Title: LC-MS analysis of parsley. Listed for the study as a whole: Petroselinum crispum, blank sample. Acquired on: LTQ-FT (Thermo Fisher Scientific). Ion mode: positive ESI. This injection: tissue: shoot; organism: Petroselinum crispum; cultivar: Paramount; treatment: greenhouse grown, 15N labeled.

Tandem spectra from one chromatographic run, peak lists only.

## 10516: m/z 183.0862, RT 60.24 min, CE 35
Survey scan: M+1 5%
68.963:4 99.024:2 110.933:3 122.988:3 129.017:11 141.838:11 146.973:57 164.952:100

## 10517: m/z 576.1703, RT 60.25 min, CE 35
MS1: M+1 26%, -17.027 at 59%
164.969:3 268.933:4 346.407:3 395.003:100 434.242:3 473.227:3 482.482:4 493.927:3 517.405:3 531.738:3 539.813:3 557.393:34 558.825:12 560.333:3

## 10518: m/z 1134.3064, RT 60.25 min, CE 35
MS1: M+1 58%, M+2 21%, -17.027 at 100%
401.057:100 632.245:38 713.820:30 787.802:54 789.034:86 953.458:58 996.073:44 1019.142:93 1072.195:70 1086.163:27 1116.101:30 1119.878:47

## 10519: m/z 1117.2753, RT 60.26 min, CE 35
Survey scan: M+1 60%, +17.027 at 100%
585.207:63 599.486:27 729.636:30 955.240:37 994.899:100 1024.441:59 1057.600:23 1095.438:32

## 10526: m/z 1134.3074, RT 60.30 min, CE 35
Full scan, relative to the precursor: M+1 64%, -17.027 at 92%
643.022:23 650.111:29 764.924:92 823.738:32 828.027:41 1090.248:85 1115.812:53 1117.859:100

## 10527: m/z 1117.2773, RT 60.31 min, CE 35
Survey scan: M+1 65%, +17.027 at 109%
441.191:21 589.058:27 617.100:26 733.379:91 909.014:21 964.742:21 987.443:44 1055.971:38 1067.859:100

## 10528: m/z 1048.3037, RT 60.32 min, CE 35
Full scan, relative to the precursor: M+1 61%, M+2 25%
573.765:38 670.986:17 716.719:74 723.478:54 727.784:82 796.249:50 884.694:68 950.295:20 1012.339:59 1019.689:100 1030.479:45

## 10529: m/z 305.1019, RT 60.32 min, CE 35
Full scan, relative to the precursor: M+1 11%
202.975:100

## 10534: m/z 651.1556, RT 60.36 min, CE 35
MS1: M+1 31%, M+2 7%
271.080:100 433.150:5 475.096:3 519.057:59 565.148:5 618.269:12 619.220:2

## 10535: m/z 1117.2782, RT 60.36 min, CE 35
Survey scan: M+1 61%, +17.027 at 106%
617.651:39 665.370:58 743.505:100 774.855:49 784.891:37 789.487:27 867.677:96 933.457:62 940.369:22 1011.339:27 1012.959:66 1072.508:50 1073.646:98

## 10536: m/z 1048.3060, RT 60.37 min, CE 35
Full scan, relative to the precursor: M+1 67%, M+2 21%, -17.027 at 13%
313.073:18 395.068:38 557.363:39 614.391:50 678.925:22 703.680:18 713.502:24 724.332:17 774.759:15 885.543:71 886.150:39 899.604:14 917.825:30 1030.045:100

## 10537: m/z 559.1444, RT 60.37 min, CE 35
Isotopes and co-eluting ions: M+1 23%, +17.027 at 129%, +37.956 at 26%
199.024:12 236.955:10 311.132:18 347.052:9 357.288:10 429.237:10 478.156:61 483.824:16 501.304:12 502.611:13 515.315:13 529.361:9 540.288:20 541.135:100

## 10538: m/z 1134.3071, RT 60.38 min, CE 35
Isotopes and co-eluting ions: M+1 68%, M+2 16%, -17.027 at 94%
517.303:42 578.200:26 664.997:98 827.541:46 843.534:52 888.424:75 1099.284:52 1102.940:100

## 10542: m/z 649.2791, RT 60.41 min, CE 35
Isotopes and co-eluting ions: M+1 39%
451.176:3 493.189:4 525.176:7 599.241:4 617.170:100

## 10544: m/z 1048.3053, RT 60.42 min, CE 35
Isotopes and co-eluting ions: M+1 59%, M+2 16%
395.470:27 463.166:27 662.183:23 727.701:27 754.999:30 867.438:37 885.476:100 915.916:90 926.424:42 987.482:37 1003.892:60 1004.556:85 1028.946:53 1029.816:25

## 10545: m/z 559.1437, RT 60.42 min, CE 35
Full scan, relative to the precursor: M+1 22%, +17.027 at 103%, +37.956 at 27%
255.129:30 293.204:22 311.244:73 329.000:15 353.300:32 395.282:57 427.493:15 428.675:18 478.166:70 499.941:15 515.259:34 540.416:35 541.237:100 542.000:19

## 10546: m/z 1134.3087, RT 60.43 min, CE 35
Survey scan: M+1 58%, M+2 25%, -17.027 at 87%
648.261:43 866.245:71 935.754:37 1000.803:28 1058.711:31 1115.656:100

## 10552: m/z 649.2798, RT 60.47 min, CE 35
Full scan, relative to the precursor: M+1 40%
493.183:4 525.187:7 599.113:3 617.151:100

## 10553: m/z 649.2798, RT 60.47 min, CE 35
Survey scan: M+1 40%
452.209:2 494.173:3 525.129:3 526.128:6 600.360:2 617.192:25 618.268:100

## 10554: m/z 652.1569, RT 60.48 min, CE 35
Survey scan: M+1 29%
271.095:100 272.084:76 433.072:3 434.069:6 476.228:4 519.075:30 520.192:83 526.932:3 565.282:3 566.211:9 619.238:39 620.278:11 633.442:4 634.157:3

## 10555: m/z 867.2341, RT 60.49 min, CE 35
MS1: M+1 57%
249.218:60 263.173:25 271.179:96 407.210:45 486.183:43 519.189:23 619.203:87 643.256:22 648.213:39 661.320:23 723.066:48 803.494:77 805.262:100 849.585:26

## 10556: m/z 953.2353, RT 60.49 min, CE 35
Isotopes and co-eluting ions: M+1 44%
377.220:16 395.115:100 486.163:35 519.279:14 553.232:14 573.433:27 791.558:21 857.320:19 867.276:73 899.275:18 909.438:41 926.037:32 935.452:23 937.134:22

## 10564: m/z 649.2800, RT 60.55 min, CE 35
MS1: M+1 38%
451.233:2 493.254:4 525.100:6 599.391:3 616.322:9 617.221:100

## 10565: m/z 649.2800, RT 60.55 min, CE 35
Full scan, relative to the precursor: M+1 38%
452.301:2 493.082:2 494.198:4 525.178:3 526.145:5 600.317:3 617.202:32 618.214:100

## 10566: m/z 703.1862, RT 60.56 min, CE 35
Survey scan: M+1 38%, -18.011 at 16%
231.090:8 355.233:5 455.009:5 491.127:48 537.304:7 547.204:15 578.995:38 579.614:6 621.309:5 641.542:5 657.501:5 666.829:6 671.215:100 685.291:9

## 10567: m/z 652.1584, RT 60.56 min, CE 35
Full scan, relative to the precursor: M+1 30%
271.060:100 272.053:86 432.969:3 433.998:6 476.201:5 519.217:40 520.205:79 565.490:3 566.122:9 618.659:9 619.324:24 620.326:13 634.271:4

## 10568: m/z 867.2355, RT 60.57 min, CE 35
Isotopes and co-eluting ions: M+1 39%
379.226:22 433.076:17 451.086:23 588.877:25 595.253:37 658.619:24 684.126:18 691.418:17 696.889:17 705.782:23 791.227:15 817.288:29 823.159:100 849.142:17

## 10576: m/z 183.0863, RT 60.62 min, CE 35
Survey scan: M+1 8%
68.973:4 99.010:3 111.046:3 128.957:11 142.012:9 147.016:60 164.950:100

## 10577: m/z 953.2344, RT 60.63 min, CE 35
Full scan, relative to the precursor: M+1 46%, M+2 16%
272.902:57 391.041:29 395.018:100 509.326:25 541.212:67 576.775:43 607.196:20 643.182:26 723.307:22 831.288:31 835.499:25 867.172:34 934.336:20 935.488:97

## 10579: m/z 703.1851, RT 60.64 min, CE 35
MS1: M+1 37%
395.297:13 455.019:9 471.304:8 491.074:58 537.221:9 540.638:13 541.413:12 579.048:19 648.347:8 649.233:8 667.385:10 671.221:100 684.258:20 685.263:32

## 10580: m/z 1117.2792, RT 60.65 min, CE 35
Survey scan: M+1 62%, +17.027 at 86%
603.234:34 653.294:22 737.743:100 1086.275:32 1100.171:49

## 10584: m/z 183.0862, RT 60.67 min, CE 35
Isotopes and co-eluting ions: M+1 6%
68.930:4 98.934:3 111.021:3 128.960:10 141.846:11 146.966:62 164.981:100

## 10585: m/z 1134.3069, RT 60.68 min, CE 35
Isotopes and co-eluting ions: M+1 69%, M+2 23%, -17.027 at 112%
683.094:76 823.692:14 840.675:23 842.603:12 910.629:26 911.305:21 954.107:45 970.880:47 978.913:28 985.577:35 1003.261:21 1097.322:81 1115.498:100

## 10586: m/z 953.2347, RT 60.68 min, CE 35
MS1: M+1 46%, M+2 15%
377.098:100 395.193:57 583.591:23 603.240:19 614.823:44 642.970:30 681.577:19 686.962:31 753.302:22 773.370:40 788.833:25 821.066:25 888.695:16 935.972:20

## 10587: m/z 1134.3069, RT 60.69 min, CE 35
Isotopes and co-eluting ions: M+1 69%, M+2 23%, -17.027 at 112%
451.201:57 602.124:33 633.049:36 634.830:22 641.216:70 701.138:22 727.344:58 842.188:60 944.982:69 954.460:34 1102.303:32 1117.336:100

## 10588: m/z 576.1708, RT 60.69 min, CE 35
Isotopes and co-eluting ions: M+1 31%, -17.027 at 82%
255.094:6 272.927:5 277.087:5 358.904:7 395.114:100 433.307:6 441.130:4 494.801:19 529.072:5 539.209:6 557.245:26 558.248:39 559.047:5 566.264:5

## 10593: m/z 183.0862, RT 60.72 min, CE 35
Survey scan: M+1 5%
69.007:4 98.895:2 111.023:4 129.028:10 141.882:11 147.047:59 164.997:100

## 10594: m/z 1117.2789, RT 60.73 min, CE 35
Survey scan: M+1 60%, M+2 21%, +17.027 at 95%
585.629:76 803.543:31 825.309:42 904.229:100 936.363:22 954.221:36 1078.293:35 1091.420:30

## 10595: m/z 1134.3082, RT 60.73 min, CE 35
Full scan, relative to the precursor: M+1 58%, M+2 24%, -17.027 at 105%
395.089:89 578.727:40 643.005:93 764.739:95 906.356:44 971.574:96 1079.273:84 1097.241:100 1115.239:36

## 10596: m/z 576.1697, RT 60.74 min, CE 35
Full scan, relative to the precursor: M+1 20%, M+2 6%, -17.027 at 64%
184.857:6 240.050:5 353.258:6 393.181:8 394.660:50 395.263:100 443.380:5 497.223:6 517.403:4 539.365:6 541.194:4 557.192:23 558.219:21 562.987:8

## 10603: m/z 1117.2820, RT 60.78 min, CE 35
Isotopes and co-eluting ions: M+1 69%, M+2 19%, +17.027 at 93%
499.445:51 641.214:28 789.331:35 801.314:97 955.216:100 1073.417:42 1087.154:63 1098.775:31 1099.640:28

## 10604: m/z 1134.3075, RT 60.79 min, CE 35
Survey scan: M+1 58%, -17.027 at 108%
508.385:34 509.538:81 586.091:21 606.938:100 643.940:27 714.711:71 805.503:53 972.415:56 984.710:63 999.870:81 1002.777:31 1089.585:55 1096.406:39

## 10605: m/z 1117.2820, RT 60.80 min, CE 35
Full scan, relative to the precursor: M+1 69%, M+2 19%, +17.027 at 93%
649.289:18 1014.966:100 1029.694:67 1041.193:52 1058.585:36 1087.568:48 1099.228:46

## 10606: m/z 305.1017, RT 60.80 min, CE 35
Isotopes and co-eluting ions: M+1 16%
203.019:100

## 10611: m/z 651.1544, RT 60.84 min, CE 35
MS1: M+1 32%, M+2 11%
271.073:100 403.086:3 433.037:4 475.104:3 519.094:58 565.062:5

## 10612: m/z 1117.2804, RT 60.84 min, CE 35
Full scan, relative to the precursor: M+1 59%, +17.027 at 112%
573.037:30 617.617:43 712.482:88 762.891:66 851.424:23 878.562:46 939.405:69 1019.630:40 1020.263:60 1054.866:33 1099.915:100

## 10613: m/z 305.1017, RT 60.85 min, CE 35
203.005:100

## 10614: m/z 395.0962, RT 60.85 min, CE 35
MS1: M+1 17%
118.975:3 127.059:3 146.973:100 165.001:4 187.023:2 212.903:2 231.100:14 254.997:3 273.166:3 291.084:10 376.714:11 377.402:12

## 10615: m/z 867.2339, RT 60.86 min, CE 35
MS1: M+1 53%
271.149:42 487.472:73 497.507:41 511.136:39 538.424:26 587.424:24 637.174:58 681.163:67 689.053:31 705.539:57 735.413:53 793.480:39 804.782:26 849.378:100

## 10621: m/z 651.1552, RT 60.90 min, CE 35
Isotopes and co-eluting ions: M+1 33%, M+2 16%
271.119:100 272.057:77 313.161:2 403.105:3 404.192:3 433.172:4 434.208:4 476.113:6 519.190:42 520.203:76 564.984:2 566.158:7 607.845:5 619.224:2

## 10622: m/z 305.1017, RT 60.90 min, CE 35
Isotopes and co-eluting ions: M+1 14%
203.028:100 287.096:2

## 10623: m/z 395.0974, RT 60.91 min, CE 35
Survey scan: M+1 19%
119.010:6 126.975:3 146.953:100 164.971:5 231.074:14 273.104:4 291.088:14 377.174:20

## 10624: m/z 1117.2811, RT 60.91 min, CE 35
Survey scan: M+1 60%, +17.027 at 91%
566.603:100 582.353:60 672.789:77 807.317:62 808.299:65 810.209:92 870.452:45 955.086:66 956.522:93 1099.010:100

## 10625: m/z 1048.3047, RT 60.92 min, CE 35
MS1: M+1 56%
676.129:24 703.684:17 763.176:22 885.694:58 886.697:29 953.977:22 1004.308:100 1030.675:27

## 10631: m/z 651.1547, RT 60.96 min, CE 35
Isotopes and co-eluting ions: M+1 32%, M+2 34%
205.040:98 271.021:97 272.110:64 273.089:50 287.099:100 329.066:21 367.033:74 519.074:25 520.202:48 521.179:85 567.272:10 609.323:10 634.552:10 635.305:37

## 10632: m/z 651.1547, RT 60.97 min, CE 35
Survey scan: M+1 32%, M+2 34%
271.069:93 272.099:82 403.147:3 433.208:3 434.151:7 476.095:4 502.190:3 519.065:29 520.076:100 565.345:4 566.064:13 608.121:3 634.271:3

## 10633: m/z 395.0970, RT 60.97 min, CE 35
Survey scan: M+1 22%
118.935:6 126.872:3 146.941:100 165.027:5 231.073:13 291.161:12 335.211:2 377.287:22

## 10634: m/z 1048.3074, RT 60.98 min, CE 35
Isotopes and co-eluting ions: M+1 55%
557.646:25 693.566:21 705.805:93 736.904:37 794.375:42 805.588:28 871.781:41 886.116:33 1003.424:69 1012.019:100 1030.320:92

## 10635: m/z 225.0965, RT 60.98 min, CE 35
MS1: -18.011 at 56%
104.961:5 147.024:4 165.066:14 169.097:4 179.016:14 180.936:4 183.216:15 184.017:17 189.069:9 195.032:4 197.191:14 207.006:100 208.039:7 209.008:31

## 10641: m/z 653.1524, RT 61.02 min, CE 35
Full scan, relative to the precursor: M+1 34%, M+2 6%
205.086:89 271.091:100 272.038:86 273.090:31 287.161:97 329.221:31 367.089:92 395.112:9 519.251:35 520.156:76 521.197:46 565.956:9 634.499:11 635.230:32

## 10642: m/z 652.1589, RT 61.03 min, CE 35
271.063:100 272.041:80 404.211:2 434.194:8 475.302:3 476.167:4 519.078:19 520.147:84 565.268:2 566.155:8 634.204:6

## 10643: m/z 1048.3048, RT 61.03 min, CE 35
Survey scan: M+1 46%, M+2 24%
519.143:24 581.346:20 586.175:19 657.597:12 738.090:9 787.279:21 836.334:19 867.386:17 885.460:100 895.758:16 904.382:13 950.532:25 1004.507:11 1011.506:17

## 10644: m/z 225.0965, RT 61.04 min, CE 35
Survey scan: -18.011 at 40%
104.979:8 146.933:6 163.065:7 165.071:17 179.085:17 181.020:7 182.974:8 183.959:25 189.041:16 197.179:13 206.970:100 208.109:10 209.072:32 211.032:5

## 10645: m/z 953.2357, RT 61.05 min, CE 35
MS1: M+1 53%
330.043:46 401.357:100 487.321:34 752.931:47 758.432:46 774.983:45 781.528:43 818.470:43 819.346:41 852.675:59 889.291:50 909.353:49 917.397:39 934.819:59

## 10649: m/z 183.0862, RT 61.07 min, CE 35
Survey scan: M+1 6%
68.994:4 99.015:3 111.006:3 128.920:10 141.985:10 146.982:58 164.971:100

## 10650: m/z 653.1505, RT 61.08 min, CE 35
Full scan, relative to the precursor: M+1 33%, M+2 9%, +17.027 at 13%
205.036:100 271.037:99 272.058:77 273.223:25 287.046:91 329.119:31 367.208:67 518.940:17 520.062:73 521.166:55 565.791:5 566.972:7 608.351:8 634.911:49

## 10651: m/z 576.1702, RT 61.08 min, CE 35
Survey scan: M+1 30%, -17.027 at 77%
277.119:5 369.186:5 377.705:5 394.380:18 395.084:100 472.378:5 475.307:5 501.146:6 531.140:7 550.678:5 556.266:4 557.128:13 558.065:14 558.670:9

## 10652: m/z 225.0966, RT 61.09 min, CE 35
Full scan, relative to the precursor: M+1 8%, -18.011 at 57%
104.989:6 127.010:3 137.138:6 147.018:5 165.008:12 167.078:8 178.987:17 181.198:4 189.077:12 195.151:6 196.958:21 206.975:100 208.223:13 209.088:39

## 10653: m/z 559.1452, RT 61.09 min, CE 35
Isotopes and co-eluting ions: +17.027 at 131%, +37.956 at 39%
311.299:13 358.993:17 376.655:14 397.362:15 447.715:14 477.346:24 482.831:11 485.129:11 501.217:12 523.354:36 540.247:29 541.232:100 541.946:10 549.517:14

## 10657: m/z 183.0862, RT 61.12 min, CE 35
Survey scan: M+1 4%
68.956:4 98.996:3 111.063:3 123.037:2 129.053:10 141.896:10 146.951:56 164.986:100

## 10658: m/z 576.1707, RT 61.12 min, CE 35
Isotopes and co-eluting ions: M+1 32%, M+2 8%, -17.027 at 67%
254.959:6 272.073:2 317.217:3 319.185:2 359.077:3 395.037:100 504.981:3 541.270:2 542.235:3 557.226:9 558.176:12 558.894:6

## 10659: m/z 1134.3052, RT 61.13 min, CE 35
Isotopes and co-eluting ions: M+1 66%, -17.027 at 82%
395.246:25 419.325:22 633.235:16 634.577:35 790.407:12 895.641:19 952.666:17 971.494:100 1057.427:21 1084.641:23 1089.302:25 1102.569:18 1112.114:42 1115.158:21

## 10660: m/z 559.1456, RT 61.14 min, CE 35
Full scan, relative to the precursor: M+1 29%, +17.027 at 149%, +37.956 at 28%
351.114:49 361.153:40 371.448:48 375.674:43 377.663:51 379.324:60 393.230:50 454.651:75 504.207:39 514.007:57 523.902:92 531.435:52 540.144:80 541.141:100

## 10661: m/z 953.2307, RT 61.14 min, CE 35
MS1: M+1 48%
373.145:19 395.255:100 435.069:59 437.197:16 519.384:36 541.191:15 767.101:27 773.257:14 788.805:12 789.446:20 791.424:12 891.216:13 909.288:47 917.301:11

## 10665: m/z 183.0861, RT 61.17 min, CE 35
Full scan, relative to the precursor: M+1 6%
68.885:4 99.011:3 111.005:3 122.984:2 129.014:11 141.863:11 146.959:57 164.964:100

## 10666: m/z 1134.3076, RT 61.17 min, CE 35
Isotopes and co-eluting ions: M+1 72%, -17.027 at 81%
450.301:41 557.878:34 603.991:100 614.083:21 631.892:44 634.064:66 809.882:24 849.659:24 882.515:43 896.666:19 936.613:21 954.371:47 1048.621:24 1115.744:72

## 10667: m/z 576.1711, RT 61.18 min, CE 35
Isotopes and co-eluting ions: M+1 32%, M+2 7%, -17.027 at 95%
319.377:7 395.217:100 443.308:4 459.273:4 475.678:6 516.407:5 530.555:4 531.501:4 535.116:5 540.636:6 557.210:5 558.442:34 559.304:4 566.348:5

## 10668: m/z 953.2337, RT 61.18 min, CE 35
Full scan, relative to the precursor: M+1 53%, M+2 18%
395.237:28 424.191:19 435.402:18 520.012:20 523.190:12 684.405:12 705.295:100 729.359:45 789.131:17 791.257:15 867.362:25 909.377:41 917.490:18 927.952:19

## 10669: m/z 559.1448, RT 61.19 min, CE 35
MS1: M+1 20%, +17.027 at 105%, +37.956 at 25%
299.337:18 311.152:37 395.232:43 399.116:18 477.164:18 477.836:19 478.739:28 481.244:35 484.802:31 515.328:29 527.286:23 531.359:24 540.403:34 541.282:100

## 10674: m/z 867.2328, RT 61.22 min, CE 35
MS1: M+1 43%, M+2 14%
271.140:28 387.189:20 406.902:24 445.230:22 486.207:19 565.134:32 596.029:32 675.167:49 687.408:62 705.326:19 735.094:18 807.386:32 831.349:16 849.231:100

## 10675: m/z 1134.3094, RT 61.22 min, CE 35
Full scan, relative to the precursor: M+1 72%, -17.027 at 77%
600.487:38 701.664:39 763.620:27 808.469:28 918.667:37 936.067:32 971.384:50 993.992:37 1028.577:28 1102.197:28 1109.288:46 1110.871:53 1114.818:100 1116.243:21

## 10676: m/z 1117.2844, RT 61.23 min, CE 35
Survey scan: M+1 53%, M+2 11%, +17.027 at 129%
581.370:21 617.348:66 859.559:32 864.223:24 954.484:100 977.171:39 986.448:15 1031.727:16 1073.122:32 1099.221:51

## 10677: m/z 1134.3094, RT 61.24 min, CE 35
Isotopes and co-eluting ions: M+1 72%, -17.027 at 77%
423.308:28 431.287:41 633.369:100 634.342:26 753.619:35 881.447:41 952.785:63 981.650:92

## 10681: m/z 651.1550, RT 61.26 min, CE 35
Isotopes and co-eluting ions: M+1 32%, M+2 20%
271.024:100 403.159:2 433.043:5 475.207:4 519.085:56 565.041:5

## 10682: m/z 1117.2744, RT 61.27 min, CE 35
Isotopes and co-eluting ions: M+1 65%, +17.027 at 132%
346.179:100 511.542:83 617.588:86 677.748:82 685.033:32 705.108:80 823.559:24 825.591:39 963.125:47 1011.516:39

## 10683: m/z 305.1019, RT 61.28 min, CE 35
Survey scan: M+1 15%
203.004:100

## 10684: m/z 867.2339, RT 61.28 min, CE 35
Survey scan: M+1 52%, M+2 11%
383.730:55 489.279:62 601.401:66 627.313:47 691.491:31 704.240:65 732.275:50 777.242:30 780.916:40 785.631:40 800.753:77 815.198:32 848.222:36 849.095:100

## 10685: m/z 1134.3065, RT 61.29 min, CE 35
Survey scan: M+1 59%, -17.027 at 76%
537.345:16 695.285:17 792.514:21 899.984:12 909.545:21 972.487:53 973.507:16 1010.152:100

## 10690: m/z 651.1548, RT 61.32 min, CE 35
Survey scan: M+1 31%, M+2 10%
271.026:100 433.044:5 475.183:3 519.163:60 565.186:6

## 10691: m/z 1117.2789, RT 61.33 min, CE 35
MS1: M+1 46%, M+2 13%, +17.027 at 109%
426.921:34 616.981:49 669.535:44 825.130:40 891.405:74 955.495:26 985.618:100 1029.356:44 1057.460:40 1066.371:85 1099.026:75

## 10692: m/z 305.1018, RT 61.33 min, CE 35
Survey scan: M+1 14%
203.022:100
